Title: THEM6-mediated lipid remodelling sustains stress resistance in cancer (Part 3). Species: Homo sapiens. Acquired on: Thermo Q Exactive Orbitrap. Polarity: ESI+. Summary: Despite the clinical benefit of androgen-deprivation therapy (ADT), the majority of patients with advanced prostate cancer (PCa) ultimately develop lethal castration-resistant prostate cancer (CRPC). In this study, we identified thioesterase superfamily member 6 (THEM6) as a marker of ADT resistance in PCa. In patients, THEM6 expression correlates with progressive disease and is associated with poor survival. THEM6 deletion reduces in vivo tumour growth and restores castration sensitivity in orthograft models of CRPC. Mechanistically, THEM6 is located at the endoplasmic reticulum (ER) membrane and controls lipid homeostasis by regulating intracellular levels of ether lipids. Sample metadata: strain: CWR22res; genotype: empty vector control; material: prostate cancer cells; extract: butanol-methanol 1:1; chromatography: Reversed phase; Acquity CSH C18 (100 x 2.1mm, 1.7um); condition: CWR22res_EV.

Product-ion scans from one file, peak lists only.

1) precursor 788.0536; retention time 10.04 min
<pre>
(184.073,100)
</pre>

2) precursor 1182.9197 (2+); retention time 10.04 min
<pre>
(162.736,4)
(184.073,100)
(185.078,6)
(203.045,4)
(272.511,4)
(279.735,4)
(317.126,5)
(341.207,5)
(418.038,6)
(788.615,51)
(789.621,23)
(1576.180,15)
(1577.225,35)
</pre>

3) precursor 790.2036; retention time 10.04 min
<pre>
(184.073,100)
(185.076,22)
(186.077,8)
</pre>

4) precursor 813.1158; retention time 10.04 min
<pre>
(184.073,100)
(185.076,14)
</pre>

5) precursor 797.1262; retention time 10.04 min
<pre>
(184.073,100)
(788.613,10)
</pre>

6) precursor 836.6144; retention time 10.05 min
<pre>
(86.096,40)
(118.966,14)
(123.931,16)
(134.871,17)
(146.981,100)
(184.073,65)
(653.546,99)
(777.544,93)
(836.612,82)
</pre>

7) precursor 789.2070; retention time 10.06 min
<pre>
(184.073,100)
(185.076,13)
</pre>

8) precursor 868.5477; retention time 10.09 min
<pre>
(72.062,10)
(153.854,10)
(223.870,11)
(317.969,11)
(341.304,19)
(486.426,12)
(629.550,100)
(672.045,11)
(823.234,15)
</pre>

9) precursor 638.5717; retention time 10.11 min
<pre>
(56.595,50)
(65.602,49)
(91.293,100)
(94.667,62)
(98.421,61)
(149.812,56)
(532.573,67)
(561.652,65)
</pre>

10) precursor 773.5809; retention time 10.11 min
<pre>
(184.073,100)
(185.077,14)
(632.555,11)
</pre>

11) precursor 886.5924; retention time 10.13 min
<pre>
(80.953,7)
(184.073,100)
(213.164,8)
(420.161,8)
(736.031,9)
(788.608,20)
</pre>

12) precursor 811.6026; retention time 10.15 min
<pre>
(184.073,100)
</pre>

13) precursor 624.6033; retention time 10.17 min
<pre>
(59.061,100)
(79.941,10)
(111.944,11)
(137.117,12)
</pre>

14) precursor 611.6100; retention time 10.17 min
<pre>
(60.052,6)
(71.929,7)
(105.922,6)
(161.169,7)
(247.167,8)
(264.268,100)
(282.278,12)
(311.257,19)
(312.260,19)
(339.289,22)
(340.292,25)
(355.210,8)
(505.755,7)
(530.522,13)
(548.540,66)
(576.503,36)
</pre>

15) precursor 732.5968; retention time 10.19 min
<pre>
(61.084,6)
(96.984,7)
(184.073,54)
(241.056,7)
(313.273,100)
(359.820,8)
(466.191,8)
(512.877,9)
</pre>

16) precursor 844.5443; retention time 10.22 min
<pre>
(605.549,100)
(659.491,5)
(659.596,76)
</pre>

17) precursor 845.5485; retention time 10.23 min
<pre>
(88.048,5)
(97.961,4)
(172.921,5)
(237.866,5)
(350.227,5)
(352.284,6)
(606.551,100)
(660.600,46)
</pre>

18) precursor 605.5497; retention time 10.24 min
<pre>
(84.872,51)
(135.823,54)
(258.764,61)
(300.267,64)
(306.257,56)
(316.160,64)
(328.698,63)
(381.703,64)
(495.705,61)
(509.425,64)
(605.542,100)
</pre>

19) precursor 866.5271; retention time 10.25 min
<pre>
(92.087,17)
(164.008,62)
(184.072,31)
(508.020,26)
(509.333,23)
(555.578,23)
(627.536,38)
(768.552,100)
</pre>

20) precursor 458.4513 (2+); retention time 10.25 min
<pre>
(73.401,16)
(90.562,14)
(91.294,26)
(91.599,15)
(110.714,15)
(139.850,19)
(155.831,17)
(161.612,18)
(178.714,16)
(197.618,17)
(218.210,18)
(262.906,59)
(268.301,21)
(278.875,17)
(341.351,45)
(429.789,16)
(458.451,100)
(750.710,20)
(870.613,20)
</pre>

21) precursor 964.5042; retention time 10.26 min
<pre>
(164.008,27)
(219.870,20)
(311.703,22)
(364.295,20)
(443.804,24)
(460.236,22)
(732.833,26)
(768.551,100)
(940.290,24)
</pre>

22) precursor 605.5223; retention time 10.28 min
<pre>
(59.082,60)
(75.015,59)
(81.051,79)
(84.111,64)
(86.063,67)
(97.131,73)
(113.895,76)
(203.880,80)
(269.184,81)
(281.158,93)
(576.770,100)
</pre>

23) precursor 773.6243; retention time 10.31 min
<pre>
(184.073,98)
(185.077,7)
(631.561,7)
(632.464,6)
(632.568,100)
(773.618,8)
</pre>

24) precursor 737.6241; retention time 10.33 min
<pre>
(85.101,29)
(278.856,40)
(313.273,73)
(314.274,81)
(315.277,100)
(504.244,41)
(540.536,52)
(653.012,41)
(710.341,36)
</pre>

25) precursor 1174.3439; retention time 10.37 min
<pre>
(104.369,77)
(257.249,81)
(269.556,90)
(389.695,100)
</pre>

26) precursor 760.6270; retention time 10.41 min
<pre>
(184.073,100)
(313.271,10)
(339.288,19)
(563.540,11)
(619.566,5)
</pre>

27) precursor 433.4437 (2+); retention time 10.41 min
<pre>
(66.114,7)
(77.465,11)
(85.101,14)
(99.859,9)
(103.506,10)
(116.863,10)
(127.088,10)
(139.895,9)
(156.717,9)
(159.149,10)
(187.341,9)
(312.285,16)
(319.090,12)
(331.420,10)
(373.509,10)
(433.443,100)
(622.589,12)
(706.624,11)
(788.339,11)
</pre>

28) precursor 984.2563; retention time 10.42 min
<pre>
(147.045,80)
(168.789,81)
(320.674,87)
(355.068,100)
</pre>

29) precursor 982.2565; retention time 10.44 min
<pre>
(165.190,62)
(223.990,64)
(322.072,57)
(355.068,100)
(369.008,52)
(468.675,64)
</pre>

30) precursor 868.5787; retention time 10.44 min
<pre>
(140.893,20)
(184.073,28)
(332.955,21)
(334.009,21)
(699.650,23)
(711.518,65)
(770.601,100)
</pre>

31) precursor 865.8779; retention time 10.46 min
<pre>
(162.078,25)
(181.099,30)
(184.073,42)
(341.351,100)
(372.099,32)
(579.582,74)
(697.481,28)
(777.981,30)
(820.481,29)
(865.880,35)
</pre>

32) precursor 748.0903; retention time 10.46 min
<pre>
(184.073,100)
</pre>

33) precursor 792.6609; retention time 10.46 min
<pre>
(184.073,100)
(189.045,4)
(269.248,5)
(310.988,4)
(316.044,4)
(333.676,4)
(392.945,4)
(430.454,5)
(598.699,5)
(709.674,5)
(748.616,12)
</pre>

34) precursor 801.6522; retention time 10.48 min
<pre>
(184.073,100)
(185.076,13)
</pre>

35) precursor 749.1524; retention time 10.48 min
<pre>
(184.073,100)
(185.076,13)
</pre>

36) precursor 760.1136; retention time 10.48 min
<pre>
(86.096,4)
(184.073,100)
(619.564,24)
(711.521,5)
</pre>

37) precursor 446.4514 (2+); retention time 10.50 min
<pre>
(71.900,5)
(108.907,4)
(134.385,5)
(162.497,5)
(197.777,5)
(221.554,5)
(268.299,15)
(277.959,5)
(296.810,8)
(302.384,5)
(310.415,5)
(314.328,8)
(338.304,21)
(341.351,8)
(446.450,100)
</pre>

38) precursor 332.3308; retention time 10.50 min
<pre>
(57.929,4)
(91.054,5)
(138.165,4)
(149.059,33)
(151.894,4)
(167.028,4)
(189.782,4)
(203.127,5)
(240.269,5)
(332.330,100)
</pre>

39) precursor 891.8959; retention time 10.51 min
<pre>
(341.351,100)
(605.593,29)
(776.392,43)
(891.893,34)
</pre>

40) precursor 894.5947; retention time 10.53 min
<pre>
(106.849,28)
(200.012,27)
(362.696,30)
(387.467,28)
(508.098,31)
(534.720,29)
(575.170,32)
(653.345,28)
(737.543,64)
(796.615,100)
</pre>
